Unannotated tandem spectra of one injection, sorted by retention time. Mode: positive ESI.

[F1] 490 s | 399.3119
below 5%: [383.3310,145.1053,115.9648,97.0793]
5-25%: [397.3005]
above 60% of base peak: [399.3108]

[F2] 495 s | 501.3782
below 5%: [498.3857,498.2731,481.3287,463.3265,261.1126,81.0700]
5-25%: [499.3537,215.1303]
above 60% of base peak: [501.3781]

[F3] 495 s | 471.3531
25-60%: [453.3354,427.3170,412.3382,411.3293,251.0494,135.1136]
above 60% of base peak: [469.3538,363.1752,307.1102,261.1105]

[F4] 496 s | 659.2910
below 5%: [656.4504,136.0619]
above 60% of base peak: [659.2907,657.4583]

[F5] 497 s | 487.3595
below 5%: [471.3557,149.0969,147.1172]
above 60% of base peak: [487.3623,485.3481]

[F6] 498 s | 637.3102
5-25%: [635.4239,526.1860,469.1236,147.1158]
25-60%: [637.3091,582.2471,525.1844,393.0886,337.0237]
above 60% of base peak: [581.2455]

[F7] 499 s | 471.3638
below 5%: [468.3370,468.2808,453.3364,437.3379]
5-25%: [469.3219,411.3248,363.1759,307.1143,251.0501]
above 60% of base peak: [471.3669]

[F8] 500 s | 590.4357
5-25%: [590.4269,411.3623,379.2149,175.1322,143.0351,117.0926,99.0812]
25-60%: [588.4194,397.2195]
above 60% of base peak: [587.4147]

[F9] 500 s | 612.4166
below 5%: [610.4268,609.9013,609.4211,609.3291,417.2388,331.0941,315.0970,283.2653,269.1353]
above 60% of base peak: [612.4168]

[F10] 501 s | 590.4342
below 5%: [143.0321]
5-25%: [411.3617,397.2222,379.2084,180.9941,175.1350,117.0916,108.0863]
25-60%: [588.4184]
above 60% of base peak: [587.4155]

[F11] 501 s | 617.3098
5-25%: [615.4453,614.4313,477.9892,389.1724,269.1372,259.0356,179.0686]
25-60%: [540.0103,315.0991]
above 60% of base peak: [617.3092]

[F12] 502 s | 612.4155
below 5%: [610.3373,561.2458,389.1693,283.2669,269.1396,179.0688,117.0882]
5-25%: [609.4102,315.0981]
above 60% of base peak: [612.4165]

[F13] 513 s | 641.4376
below 5%: [639.4432,639.4106,638.9218,638.4180,389.2495,325.1977,305.1587,175.1304,117.0905]
above 60% of base peak: [641.4365]

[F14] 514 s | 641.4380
below 5%: [639.3876,638.4206,563.3823,505.3361,447.2945,389.2514,337.1044,325.1992,305.1592]
above 60% of base peak: [641.4375]

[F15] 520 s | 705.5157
below 5%: [703.3849,702.4999,542.4452,337.1029,117.0923]
5-25%: [703.4916,366.1429]
25-60%: [365.1380]
above 60% of base peak: [705.5154]

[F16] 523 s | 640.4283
below 5%: [638.4336,637.5153,637.4652,637.4058,133.0875,115.0755]
5-25%: [337.1054,325.1988,305.1562]
above 60% of base peak: [640.4304]

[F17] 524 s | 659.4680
5-25%: [389.2527,233.1761,186.1233]
25-60%: [656.4388,621.4228,563.3833,447.2959,175.1346]
above 60% of base peak: [657.4833,117.0909]

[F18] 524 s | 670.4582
below 5%: [668.5135,668.4139,667.3947,505.3367,447.2915,365.1382,325.1943,186.1244]
5-25%: [667.5152]
above 60% of base peak: [670.4586]

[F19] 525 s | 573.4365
below 5%: [570.3934,365.1334,261.1107,255.0165,237.0057,209.0065,149.0620]
5-25%: [571.4155,337.1051]
above 60% of base peak: [573.4373]

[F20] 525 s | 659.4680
25-60%: [563.3796,313.1999,305.1596]
above 60% of base peak: [657.4955,657.4565,505.3382,447.2948,389.2520,175.1324,117.0909]

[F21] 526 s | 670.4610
below 5%: [668.5114,668.4578,667.4337,621.4286,447.2932,389.2528,365.1389,117.0918]
5-25%: [667.5112]
above 60% of base peak: [670.4594]

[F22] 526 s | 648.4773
5-25%: [645.4901,645.4397,338.1095,233.1763,175.1349,157.1235,117.0918,115.0777,108.0867]
above 60% of base peak: [337.1072]

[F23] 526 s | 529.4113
below 5%: [527.3939]
above 60% of base peak: [529.4104]

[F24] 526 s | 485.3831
below 5%: [483.3611]
above 60% of base peak: [485.3836]

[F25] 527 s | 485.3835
below 5%: [483.3755]
above 60% of base peak: [485.3853]

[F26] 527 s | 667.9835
25-60%: [563.3809,505.3375,447.2956,233.1777,175.1342,117.0914]
above 60% of base peak: [665.4764,664.4717,389.2562,365.1401]

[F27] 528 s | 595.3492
below 5%: [593.4058,592.4251,537.2638,465.2153,261.1346,133.0863]
5-25%: [593.3372,540.2894,539.2840]
above 60% of base peak: [595.3487]

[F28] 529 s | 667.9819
5-25%: [563.3841]
25-60%: [665.4416,664.4714,621.4232,447.2946,407.2087,389.2585,313.2006,117.0919]
above 60% of base peak: [665.4932]

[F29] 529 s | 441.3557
below 5%: [421.3461]
5-25%: [438.3465,425.3400,423.3262,383.3322,135.1164]
25-60%: [439.5096,439.3613]
above 60% of base peak: [441.3565,438.5061]

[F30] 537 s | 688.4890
25-60%: [686.9548,679.4677,621.4207]
above 60% of base peak: [563.3769,505.3352,447.2965,389.2530,233.1764,175.1345,117.0919]

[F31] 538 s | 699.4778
below 5%: [697.4647,696.4488,621.4175,459.3276,447.2919,389.2507,349.1841,175.1343,117.0903]
above 60% of base peak: [699.4784]

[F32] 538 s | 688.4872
25-60%: [679.4656,621.4175,331.2119,233.1767]
above 60% of base peak: [563.3777,505.3382,447.2927,389.2535,175.1335,117.0910]

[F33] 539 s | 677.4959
5-25%: [675.4468,366.1417,175.1348,157.1222,117.0906,108.0870,99.0794,87.0447]
25-60%: [337.1055]
above 60% of base peak: [365.1365]

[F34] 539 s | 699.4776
below 5%: [697.4586,696.4568,679.4624,563.3777,505.3370,447.2967,389.2502,186.1239,117.0911]
above 60% of base peak: [699.4772]

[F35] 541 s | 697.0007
5-25%: [621.4173,389.2491]
25-60%: [679.4631,505.3398,447.2914,175.1319,117.0925]
above 60% of base peak: [695.4598,694.4594,693.4567]

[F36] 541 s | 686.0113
25-60%: [679.4626,621.4164,313.1981,175.1331,115.0746]
above 60% of base peak: [563.3833,505.3358,447.2941,389.2523,117.0912]

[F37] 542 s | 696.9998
5-25%: [695.4952,117.0911]
25-60%: [694.4628,693.4556,665.5968,447.2899,389.2467,157.1057]
above 60% of base peak: [401.3539,384.3273]

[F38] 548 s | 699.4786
below 5%: [697.9578,417.3507]
5-25%: [697.4604,666.5967,665.6031,402.3584,385.3256]
25-60%: [401.3559,384.3265]
above 60% of base peak: [699.4766]

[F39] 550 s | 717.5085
25-60%: [679.4647,621.4191,331.2107,233.1759,175.1334]
above 60% of base peak: [563.3791,505.3358,447.2921,389.2522,117.0912]

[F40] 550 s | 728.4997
below 5%: [726.1708,725.8315,725.4763,724.9705,505.3369,447.2964,389.2518,175.1354,117.0901]
above 60% of base peak: [728.4993]

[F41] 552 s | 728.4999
below 5%: [725.8302,725.4974,724.9684,563.3768,505.3387,447.2910,389.2513,186.1232,175.1348]
above 60% of base peak: [728.4988]

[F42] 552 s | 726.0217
25-60%: [724.3983,563.3790,505.3373,389.2509,233.1774,175.1307,117.0893]
above 60% of base peak: [724.4665,723.3972,447.2961]

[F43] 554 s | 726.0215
25-60%: [505.3365,175.1331,117.0899]
above 60% of base peak: [724.4650,724.3994,723.3970,447.2942,389.2524,337.1043,186.1244]

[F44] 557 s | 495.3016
below 5%: [493.3701]
above 60% of base peak: [495.2998]

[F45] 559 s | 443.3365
below 5%: [389.1672,315.1053,231.2093,133.1037,95.0861]
5-25%: [441.3774,441.3263,179.0706,121.1013]
above 60% of base peak: [443.3354]

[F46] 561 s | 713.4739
below 5%: [711.5372,710.4234,447.2952,87.0446]
5-25%: [711.4285,690.4718,389.2549,117.0919,115.0752]
above 60% of base peak: [713.4757]

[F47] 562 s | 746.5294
25-60%: [737.5040,679.4615,621.4217,233.1726]
above 60% of base peak: [563.3768,505.3337,447.2944,389.2506,175.1334,117.0908]

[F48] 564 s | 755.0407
25-60%: [679.4576,621.4297,233.1735,186.1238,175.1337]
above 60% of base peak: [563.3757,505.3361,447.2924,389.2519,117.0907]

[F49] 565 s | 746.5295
25-60%: [737.5027,679.4611,621.4213,115.0755]
above 60% of base peak: [563.3780,505.3363,447.2941,389.2513,175.1339,117.0915]

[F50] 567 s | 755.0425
25-60%: [753.5212,737.5074,175.1340]
above 60% of base peak: [752.5182,679.4692,621.4128,505.3379,447.2927,389.2518,117.0892]

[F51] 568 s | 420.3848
5-25%: [403.3827,374.3414,350.3388,332.3321,180.9899,168.1013,162.9790,152.9942,151.1010]
above 60% of base peak: [420.3842]

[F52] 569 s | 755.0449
25-60%: [621.4147,313.2030,117.0913]
above 60% of base peak: [753.5377,751.5170,457.3155,447.2928,389.2508,186.1279,115.0752]

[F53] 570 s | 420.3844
5-25%: [403.3827,350.3470,332.3329,308.3300,162.9787,152.9956,151.0993]
25-60%: [374.3438,180.9897]
above 60% of base peak: [420.3823]

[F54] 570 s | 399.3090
below 5%: [397.2800,172.1728,135.9693,133.9737]
5-25%: [396.4175,115.9650]
above 60% of base peak: [399.3088]

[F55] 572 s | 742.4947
below 5%: [740.5789,563.3807,505.3336,175.1356]
5-25%: [739.5687,447.2931,445.2802,117.0925,115.0755]
above 60% of base peak: [742.4965]

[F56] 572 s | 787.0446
below 5%: [785.5259,783.5960,621.4169,563.3751,505.3429,447.2922,389.2487,175.1311,117.0913]
above 60% of base peak: [787.0438]

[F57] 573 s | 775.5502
25-60%: [737.5029,679.4600,233.1755]
above 60% of base peak: [621.4185,563.3780,505.3376,447.2936,389.2521,175.1336,117.0906]

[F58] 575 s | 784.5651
25-60%: [737.5036,621.4180,563.3818,186.1258,175.1339,117.0920]
above 60% of base peak: [679.4609,505.3366,447.2944,389.2512]

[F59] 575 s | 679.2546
below 5%: [337.2319]
5-25%: [677.4969,677.4565,366.1418,338.1112]
25-60%: [337.1043]
above 60% of base peak: [365.1369]

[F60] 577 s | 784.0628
25-60%: [737.4985,679.4547,563.3764,389.2504,233.1752,175.1340,117.0912]
above 60% of base peak: [621.4182,505.3338,447.2927]

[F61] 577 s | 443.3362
below 5%: [441.3213,389.1651,315.0966,179.0686,95.0871]
5-25%: [441.3742]
above 60% of base peak: [443.3347]

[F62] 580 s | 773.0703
5-25%: [679.4592,621.4188,563.3795,447.2944,175.1323,117.0913,115.0745]
25-60%: [505.3352,389.2531]
above 60% of base peak: [771.5189]

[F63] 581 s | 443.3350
below 5%: [441.3682,315.0978]
5-25%: [441.3195]
above 60% of base peak: [443.3343]

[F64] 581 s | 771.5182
5-25%: [679.4644,621.4183,563.3773,505.3359,447.2938,389.2520,175.1338,117.0900,115.0754]
above 60% of base peak: [771.5179]

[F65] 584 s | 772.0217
5-25%: [770.5130,737.5079,679.4652,621.4230,505.3355,447.2923,293.2111,117.0911,115.0742]
above 60% of base peak: [772.0198]

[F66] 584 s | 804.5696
25-60%: [737.5039,679.4625,186.1257,175.1342]
above 60% of base peak: [621.4155,563.3797,505.3357,447.2939,389.2514,117.0910]

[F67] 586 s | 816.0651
below 5%: [737.5073,679.4594,621.4160,505.3398,447.2891,389.2534,186.1244,117.0907]
5-25%: [814.5531]
above 60% of base peak: [816.0636]

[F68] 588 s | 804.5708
25-60%: [737.5023,115.0753]
above 60% of base peak: [679.4618,621.4212,563.3759,505.3342,447.2939,389.2520,175.1324,117.0912]

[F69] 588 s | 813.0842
25-60%: [233.1784]
above 60% of base peak: [737.5038,621.4205,563.3765,505.3358,447.2944,389.2538,186.1238,175.1342,117.0908]

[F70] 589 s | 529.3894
25-60%: [527.4326,175.1308,133.0887,115.0728,108.0874]
above 60% of base peak: [117.0919,87.0435]

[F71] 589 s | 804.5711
25-60%: [795.5471,737.5034,175.1325]
above 60% of base peak: [679.4638,621.4193,563.3777,505.3369,447.2930,389.2516,117.0913]

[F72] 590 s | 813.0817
above 60% of base peak: [679.4616,621.4172,563.3745,505.3397,447.2964,389.2525,215.1455,186.1249,157.1028,117.0895]

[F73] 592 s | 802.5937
25-60%: [679.4632,621.4199,563.3788,505.3348,447.2938,389.2525,175.1347,117.0907]
above 60% of base peak: [801.0392,800.5402]

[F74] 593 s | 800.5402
5-25%: [737.5053,621.4216,563.3779,505.3352,447.2932,389.2519,233.1761,175.1328,117.0899]
above 60% of base peak: [800.5397]

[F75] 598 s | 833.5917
25-60%: [737.5046,233.1746]
above 60% of base peak: [679.4589,621.4183,563.3758,505.3335,447.2947,389.2545,175.1331,117.0910]

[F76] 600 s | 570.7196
below 5%: [568.4841,389.2523,365.1434,315.1590,249.0641,232.1165,203.0915,175.0718]
5-25%: [174.0719]
above 60% of base peak: [570.7184]

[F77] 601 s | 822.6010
5-25%: [137.1066,99.0802]
25-60%: [233.1761,166.1290,157.1228,115.0751,87.0444]
above 60% of base peak: [175.1330,117.0906,108.0854]

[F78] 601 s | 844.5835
below 5%: [737.5050,679.4658,621.4160,563.3809,505.3330,447.2965,389.2498,175.1321,117.0914]
above 60% of base peak: [844.5832]

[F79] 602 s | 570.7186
below 5%: [261.1340,249.0637,232.1133,204.0889,175.0699]
5-25%: [568.4996,539.2771,203.0905,174.0701]
above 60% of base peak: [570.7173]

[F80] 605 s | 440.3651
5-25%: [367.3405]
25-60%: [255.2126]
above 60% of base peak: [438.5053]

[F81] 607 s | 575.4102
5-25%: [573.4028,505.3245,447.2898,389.2487,337.1064,157.1264,137.1073,117.0904,108.0860]
above 60% of base peak: [575.4124]

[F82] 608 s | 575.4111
5-25%: [447.2895,389.2513,337.1034,175.1328,157.1238,137.1066,87.0438]
25-60%: [117.0905,108.0865]
above 60% of base peak: [575.4160]

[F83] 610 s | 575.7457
25-60%: [563.3786,505.3361,447.2917,175.1341,157.1226,115.0746,87.0444]
above 60% of base peak: [389.2506,117.0917,108.0860]

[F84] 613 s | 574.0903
25-60%: [563.3787,389.2507]
above 60% of base peak: [505.3346,447.2924,175.1326,157.1222,117.0912,115.0746,108.0864,87.0442]

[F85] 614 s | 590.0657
below 5%: [563.3729,505.3318,447.2927,333.2050,249.0639,232.1115,203.0950,155.0760]
5-25%: [174.0724]
above 60% of base peak: [590.0659]

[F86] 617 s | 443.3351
below 5%: [399.2355,389.1817]
5-25%: [441.3184]
above 60% of base peak: [443.3351]

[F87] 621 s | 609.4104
below 5%: [389.2503,380.2511,290.1556,261.1319,233.1119,232.1142,203.0938,117.0910]
5-25%: [174.0730]
above 60% of base peak: [609.4135]

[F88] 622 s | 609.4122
below 5%: [563.3787,539.2740,505.3347,447.2975,232.1146,204.0905,203.0958,174.0714,155.0790]
above 60% of base peak: [609.4116]

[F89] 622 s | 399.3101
below 5%: [397.3871,172.1667,105.0333]
5-25%: [397.3470,397.2929,144.1407]
25-60%: [397.4254,396.4218]
above 60% of base peak: [399.3087]

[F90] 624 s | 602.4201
25-60%: [496.3306,438.2895,351.2260,117.0912]
above 60% of base peak: [505.3362,467.3080,447.2934,409.2674,389.2529,380.2449]

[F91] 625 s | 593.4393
25-60%: [137.1070,87.0442]
above 60% of base peak: [563.3756,505.3351,447.2957,389.2498,175.1331,157.1224,117.0908,108.0861]

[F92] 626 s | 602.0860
25-60%: [505.3337,496.3296,438.7904,380.2472,313.1984,117.0901]
above 60% of base peak: [447.2937,438.2885,409.2682,389.2529]

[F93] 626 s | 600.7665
25-60%: [505.3354,496.3297,409.2680,351.2262,117.0913]
above 60% of base peak: [467.3102,447.2950,438.2875,389.2537,380.2480]

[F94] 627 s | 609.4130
below 5%: [563.3780,505.3315,447.2948,438.2890,389.2505,249.0634,232.1131,203.0926,117.0904]
above 60% of base peak: [609.4120]

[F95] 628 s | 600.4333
25-60%: [505.3386,467.3104,409.7707,351.2263,117.0912]
above 60% of base peak: [447.2939,438.2869,409.2682,389.2511,380.2468]

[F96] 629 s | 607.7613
25-60%: [505.3392,389.2569,233.1143,204.0893,155.0778]
above 60% of base peak: [563.3807,447.2933,232.1138,203.0924,174.0717]

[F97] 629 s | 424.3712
5-25%: [295.2441,255.2134,199.0002,181.9957,133.1012,95.0861]
25-60%: [424.3702,162.9798,152.9951]
above 60% of base peak: [180.9906]

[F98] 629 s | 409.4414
25-60%: [177.1653,163.1126,149.1330,149.0810,137.0950,135.1139]
above 60% of base peak: [275.2751,175.1107,163.1485,161.0979]

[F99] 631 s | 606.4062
25-60%: [505.3365,447.2950,232.1116,227.2025,175.0721,174.0710,155.0792]
above 60% of base peak: [203.0907,175.1306,117.0910]

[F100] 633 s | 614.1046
25-60%: [505.3387,233.1769,175.1328,99.0809]
above 60% of base peak: [447.2938,157.1236,117.0917,115.0749,108.0859,87.0437]

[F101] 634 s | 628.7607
below 5%: [625.4952,563.3721,505.3290,447.2918,438.2916,409.2680,232.1121,203.0933,117.0916]
above 60% of base peak: [628.7589]

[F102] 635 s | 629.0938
below 5%: [621.4192,563.3842,505.3348,467.8097,467.3125,447.2973,438.2922,389.2511,307.1085]
above 60% of base peak: [629.0939]

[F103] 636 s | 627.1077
5-25%: [625.4992,625.0349,563.3753,505.3381,447.2939,409.2676,389.2525,232.1121,174.0719]
above 60% of base peak: [624.0355]

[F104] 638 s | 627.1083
5-25%: [625.5040,625.0359,621.4131,563.3787,447.2945,438.2898,409.2649,232.1142,203.0921]
above 60% of base peak: [624.0334]

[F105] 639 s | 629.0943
below 5%: [621.4179,563.3763,505.3358,447.2927,438.2890,409.2670,389.2527,313.2004,117.0911]
above 60% of base peak: [629.0945]

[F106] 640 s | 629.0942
below 5%: [621.4174,563.3765,505.3354,467.3086,447.2921,438.2908,409.2691,389.2516,174.0730]
above 60% of base peak: [629.0950]

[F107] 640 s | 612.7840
25-60%: [389.2537,233.1760,157.1223,137.1069,115.0744]
above 60% of base peak: [505.3334,447.2921,175.1330,117.0904,108.0853]

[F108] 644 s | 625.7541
below 5%: [475.9967]
5-25%: [624.0347,558.0137,541.0101,540.0068,477.9911,393.9709]
above 60% of base peak: [623.0325,622.0302]

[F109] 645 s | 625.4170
below 5%: [477.9898]
5-25%: [623.0323,540.0059]
above 60% of base peak: [622.0295]

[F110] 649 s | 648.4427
below 5%: [621.4224,505.3368,467.3144,447.2893,438.2894,409.2656,175.1320]
5-25%: [389.2515,337.1053]
above 60% of base peak: [648.4413]

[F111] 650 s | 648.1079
below 5%: [621.4190,505.3384,438.2907,389.2478,380.2462,117.0903]
5-25%: [447.2942,409.2677,337.1063]
above 60% of base peak: [648.1076]

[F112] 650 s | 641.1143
25-60%: [621.4203,563.3798,525.3484,505.3347,467.3082,380.2450]
above 60% of base peak: [447.2939,438.2874,409.2707,389.2523]

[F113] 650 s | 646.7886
above 60% of base peak: [621.4241,563.3792,505.3354,467.3092,447.2931,438.2835,409.2661,389.2542,380.2459,337.1027]

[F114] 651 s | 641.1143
25-60%: [563.3762,496.3266]
above 60% of base peak: [505.3339,467.3100,447.2943,438.2875,409.2651,389.2494,380.2446,117.0913]

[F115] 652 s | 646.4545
25-60%: [496.3255,351.2265]
above 60% of base peak: [621.4179,563.3744,505.3349,467.3100,447.2964,438.2873,409.2650,389.2510]

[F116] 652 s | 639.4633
25-60%: [563.3804,496.3297,117.0911]
above 60% of base peak: [505.3354,467.3100,447.2920,438.2881,409.2685,389.2510,380.2465]

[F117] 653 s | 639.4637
25-60%: [621.4185,496.3292,117.0905]
above 60% of base peak: [505.3349,467.3105,447.2930,438.2885,409.2670,389.2523,380.2446]

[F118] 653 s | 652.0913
5-25%: [649.7857,649.4436,648.1053,337.1054]
25-60%: [649.1106]
above 60% of base peak: [648.7761,648.4416]

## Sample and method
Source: Homo sapiens
Instrument: maXis
Preparation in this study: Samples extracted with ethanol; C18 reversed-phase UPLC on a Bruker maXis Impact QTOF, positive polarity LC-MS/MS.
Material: skin swab
Clinical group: healthy late preterm infant
Method: C18 RP-UPLC maXis Impact positive mode
Repository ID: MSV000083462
